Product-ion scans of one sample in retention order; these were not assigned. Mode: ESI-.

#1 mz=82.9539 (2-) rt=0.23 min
82.9539 100
66.9587 3
87.8628 1

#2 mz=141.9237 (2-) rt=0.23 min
99.9259 100
109.9340 67
141.9238 41
59.0132 6

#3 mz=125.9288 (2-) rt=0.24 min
125.9290 100
127.8068 1
101.7038 1
85.9593 1
136.9844 1
96.4144 1
62.0690 1
84.1590 1
95.0452 1

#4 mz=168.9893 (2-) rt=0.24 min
168.9893 100
91.6335 11
97.6787 9
78.4198 9
124.8637 9
94.3586 9
64.6612 8
65.2157 8
95.1921 8
88.6898 8
50.1280 7

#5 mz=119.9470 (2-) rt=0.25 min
61.9878 100
79.9571 12

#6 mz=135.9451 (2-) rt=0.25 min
135.9452 100
109.9421 76
80.9649 54
105.9606 20

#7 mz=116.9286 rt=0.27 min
116.9286 100
99.9258 11
73.0291 1

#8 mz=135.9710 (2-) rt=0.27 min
135.9711 100
109.9421 8
80.9649 7
105.9605 3

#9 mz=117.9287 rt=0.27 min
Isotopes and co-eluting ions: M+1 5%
117.9288 100
100.9260 11

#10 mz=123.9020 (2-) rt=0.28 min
123.9021 100
91.6318 1
79.9570 1
113.9774 1
77.6209 1
104.6225 1

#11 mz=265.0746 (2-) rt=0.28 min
59.0133 100
96.9602 74
122.7256 7
142.6226 7
79.7607 7
92.5136 7
231.1183 6
157.9629 6
201.2281 6
66.3662 6
107.3020 6
57.6124 6
164.1139 6
147.8390 6
157.2578 6
82.1339 6
75.3288 6
63.6188 6
59.3178 6
107.2582 6
52.4040 6
95.3544 5

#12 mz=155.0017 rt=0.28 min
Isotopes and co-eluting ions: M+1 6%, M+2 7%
111.0234 100
76.9135 99

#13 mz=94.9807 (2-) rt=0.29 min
94.9808 100
79.9571 24
76.9697 22
100.3392 1

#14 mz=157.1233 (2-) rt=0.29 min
157.1235 100
173.6396 4
164.8859 4
121.4179 4
142.6374 4
59.2199 4
150.9306 4
136.5028 4
92.2880 4
88.5235 4
71.8428 3
54.9463 3
91.5661 3
95.9394 3

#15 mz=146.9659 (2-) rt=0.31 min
61.9878 100

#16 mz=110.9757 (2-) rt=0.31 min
110.9758 100
79.9570 12
95.9522 2
80.9649 1
99.8508 1
113.5265 1
95.9343 1
80.3300 1
120.4192 1
95.6212 1
57.0549 1
128.7312 1
117.9125 1
95.6749 1
94.3182 1
56.8156 1
79.3742 1
82.3458 1
75.4380 1
62.1126 1
60.0688 1

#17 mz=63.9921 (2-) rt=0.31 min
63.9921 100
63.9619 5

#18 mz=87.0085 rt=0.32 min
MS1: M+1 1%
87.0085 100
60.0641 16
65.0913 15
76.0850 15

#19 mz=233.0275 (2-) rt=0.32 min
233.0279 100
141.0018 8
108.0218 8
214.9142 2
155.9890 2
241.2854 2
119.6273 2
126.1433 1
95.4279 1
92.0270 1
116.7285 1
103.3682 1
115.8389 1
73.6069 1
71.2392 1
72.0575 1
56.0744 1
51.5408 1

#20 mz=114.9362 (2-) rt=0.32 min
114.9366 100
97.9313 4
71.0134 1
71.0498 1

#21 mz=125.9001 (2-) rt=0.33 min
125.8999 100
85.2832 1
99.0300 1
83.8434 1
81.6169 1
129.4704 1
88.2683 1
85.2856 1
56.5852 1
76.9769 1
104.3117 1
79.7436 1
97.2709 1
80.2407 1
60.8734 1
56.9108 1
62.9785 1
57.5050 1

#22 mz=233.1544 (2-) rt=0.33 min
233.1547 100
141.0016 10
108.0217 4
169.0655 2
184.9784 2
138.9032 2
66.3487 2
82.7288 2
112.3494 2
174.5238 2
100.6885 2
65.4629 2
69.6082 2
86.6669 1
131.0541 1
91.6568 1
80.3478 1
79.7288 1
50.7217 1
61.6490 1

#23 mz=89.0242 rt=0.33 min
89.0243 100
62.3196 5
69.3550 5
71.7431 5
62.5630 5
79.9971 5
61.7635 5
81.2959 5
50.8953 4
62.7005 4

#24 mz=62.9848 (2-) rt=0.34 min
62.9849 100
62.9921 33

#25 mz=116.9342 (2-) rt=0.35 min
99.9258 100

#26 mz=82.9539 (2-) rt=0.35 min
82.9539 100
66.9587 5
79.2969 1
96.0298 1
67.4195 1
90.6493 1
91.2217 1
58.9841 1
61.0658 1
66.8499 1
66.6196 1
51.6495 1
52.5887 1

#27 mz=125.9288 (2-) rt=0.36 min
125.9289 100
91.6326 3
109.0474 2
136.3275 2
85.6664 2
121.1774 2
72.1622 2
131.8365 2
102.9267 2

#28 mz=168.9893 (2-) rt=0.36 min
168.9893 100
125.0972 12
134.4874 8
127.4109 8
69.4539 7
115.5468 7
74.8501 7
80.0604 7
91.3355 6
90.5446 6

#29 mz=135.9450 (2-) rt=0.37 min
135.9452 100
109.9421 86
80.9649 66
105.9604 31

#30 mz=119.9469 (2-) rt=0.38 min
61.9878 100
79.9571 14

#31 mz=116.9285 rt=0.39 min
116.9286 100
99.9258 10

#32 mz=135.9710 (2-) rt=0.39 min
135.9711 100
80.9649 7
109.9421 6
105.9605 2
79.9570 1

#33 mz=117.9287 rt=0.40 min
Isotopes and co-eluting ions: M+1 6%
117.9288 100
100.9259 10

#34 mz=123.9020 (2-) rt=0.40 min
123.9021 100
91.6321 1
103.2846 1
114.7610 1
137.4815 1
130.6922 1
99.0303 1
121.5024 1
89.6973 1
100.1047 1
102.5329 1
114.1400 1
116.8189 1
70.9728 1
57.4515 1
56.1280 1

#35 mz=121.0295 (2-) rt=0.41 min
121.0296 100
80.3216 2
117.5175 2
112.9949 2
105.7025 2
91.9909 2
89.7371 2
72.0623 2
53.0550 2
91.6330 2
74.6289 2
67.1944 2
79.5653 2
65.1753 2

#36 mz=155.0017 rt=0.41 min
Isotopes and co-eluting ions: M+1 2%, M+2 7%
91.6332 100
101.2786 47
59.0132 46
107.2931 41
123.9032 41
84.8427 40
70.4623 40
96.1594 37
64.2896 35
57.2802 35
52.2000 34
52.3608 34
71.5617 33
50.7788 32
97.3632 30

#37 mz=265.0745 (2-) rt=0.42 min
59.0133 100
96.9600 80
245.4854 9
85.4837 8
74.4261 8
283.8682 8
133.7733 8
202.1648 8
251.8029 8
102.0723 8
105.3899 8
72.2470 8
108.5596 7
106.7710 7
50.4727 7
116.9289 7
118.2223 7
106.0785 7
52.1052 7
50.9918 6
52.5968 6

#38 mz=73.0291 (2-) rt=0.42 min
73.0291 100
66.5068 12
85.3796 11
51.5344 11
77.7922 11
57.7009 11
64.5580 11
54.3516 9

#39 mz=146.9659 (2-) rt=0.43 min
61.9878 100

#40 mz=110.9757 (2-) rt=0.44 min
110.9758 100
79.9571 7
80.9650 2
95.9522 1
95.9345 1
63.8448 1
63.1626 1
118.2569 1
83.5715 1
50.5265 1
50.1054 1
68.9671 1
63.2267 1
55.8944 1
68.8160 1

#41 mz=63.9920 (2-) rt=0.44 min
63.9921 100
63.9620 3

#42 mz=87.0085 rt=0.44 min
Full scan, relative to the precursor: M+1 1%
87.0086 100
61.0920 19
63.9437 19
50.0527 19

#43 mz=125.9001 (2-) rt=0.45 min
125.8999 100
72.7449 1
132.9745 1
69.6065 1
139.3480 1
90.8674 1
52.7161 1
66.4453 1
51.3587 1

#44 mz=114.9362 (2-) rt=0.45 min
114.9366 100
97.9313 3
71.0134 1

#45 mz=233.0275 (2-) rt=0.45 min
233.0278 100
108.0216 7
141.0016 6
164.1870 3
160.9798 3
76.4502 3
172.3885 3
66.9955 3
241.7926 3
77.9753 3
123.4364 3
74.3407 3
65.6929 2

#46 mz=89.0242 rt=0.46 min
89.0243 100
73.8314 13
63.5744 13
71.1010 12
77.1199 12
61.7661 11
67.3153 11
61.9534 11
66.3698 11
57.6242 11
57.1382 10
56.8162 10
50.3198 10

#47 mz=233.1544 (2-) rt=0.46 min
233.1547 100
141.0017 12
108.0217 5
213.2053 3
243.1414 3
115.2709 2
90.0909 2
120.5566 2
58.8025 2
120.5146 2
153.6025 2
57.0002 2
128.0531 2
63.2022 2

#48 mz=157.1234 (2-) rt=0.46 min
157.1234 100
147.9475 6
81.5754 6
149.6847 6
76.6701 6
85.3510 6
76.8399 5
64.6065 5
101.6984 5
87.1350 5
51.2327 5
74.5514 5
98.4990 5
55.3644 5

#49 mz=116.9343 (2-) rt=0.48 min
99.9258 100
73.0291 5

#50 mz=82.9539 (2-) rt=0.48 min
82.9539 100
66.9588 4
91.6327 1
99.7283 1
101.1750 1
70.4756 1
94.9188 1
90.4141 1
57.5639 1
56.4126 1

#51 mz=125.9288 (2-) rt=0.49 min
125.9289 100
91.6321 2
62.3326 2
52.9160 2
140.9321 2
140.3232 2
139.9989 2
72.3400 2
95.1106 2
75.8267 2
65.0024 2
52.8834 2
64.0770 1

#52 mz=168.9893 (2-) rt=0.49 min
168.9896 100
134.8656 8
116.3179 6
78.0594 6
63.4460 6
64.1692 5
79.0262 5
106.1331 5
52.5740 5

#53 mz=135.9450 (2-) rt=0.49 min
135.9452 100
80.9650 86
109.9421 83
105.9605 24
79.9570 9

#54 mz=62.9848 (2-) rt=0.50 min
62.9849 100
62.9921 34

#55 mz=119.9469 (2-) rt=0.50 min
61.9878 100
79.9571 22

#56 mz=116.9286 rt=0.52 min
116.9286 100
99.9258 10
73.0291 1

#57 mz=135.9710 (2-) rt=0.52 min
135.9711 100
80.9650 7
109.9421 7
105.9604 1
79.9569 1
117.6466 1
98.9673 1
121.8877 1
117.1656 1
152.4992 1
152.4929 1
107.9176 1
105.7601 1
79.7092 1
55.7918 1
76.5355 1
91.5552 1

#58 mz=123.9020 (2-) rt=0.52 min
123.9021 100
144.2687 1
71.4707 1
106.2253 1
63.2002 1
109.2056 1
134.0882 1
61.8549 1
61.7305 1
59.9467 1

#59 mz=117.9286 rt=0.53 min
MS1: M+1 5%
117.9288 100
100.9259 11
91.6331 1
70.0552 1

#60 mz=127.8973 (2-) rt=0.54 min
127.8974 100
91.6335 5
72.5843 5
87.6336 5
81.9996 5
119.8866 5
91.2070 5
112.2240 5
92.4008 5
89.1123 4
58.6350 4
71.1242 4
50.0108 4

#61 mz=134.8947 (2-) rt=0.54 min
134.8947 100
104.0544 3
122.7331 3
129.8642 3
100.3626 3
93.5730 3
59.0785 3
79.2683 3
73.0353 3
127.9898 3
56.0129 2
51.5634 2
55.4478 2
53.5776 2
54.0101 2

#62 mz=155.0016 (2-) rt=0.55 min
59.0132 100
118.7218 62
109.4103 61
113.6205 60
83.4885 59
138.6927 59
98.1996 57
60.0837 53
53.6206 50
50.5608 50

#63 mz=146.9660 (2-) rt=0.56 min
61.9879 100

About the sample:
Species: Mus musculus
Acquired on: Thermo Exactive Plus Orbitrap
Sample: method: HILIC, negative mode; material: bone marrow-derived macrophages; genotype: wild type; treatment: cystine starvation; time: 9 h; chromatography: HILIC; XBridge BEH Amide (150 x 2.1mm, 2.5um)
Project: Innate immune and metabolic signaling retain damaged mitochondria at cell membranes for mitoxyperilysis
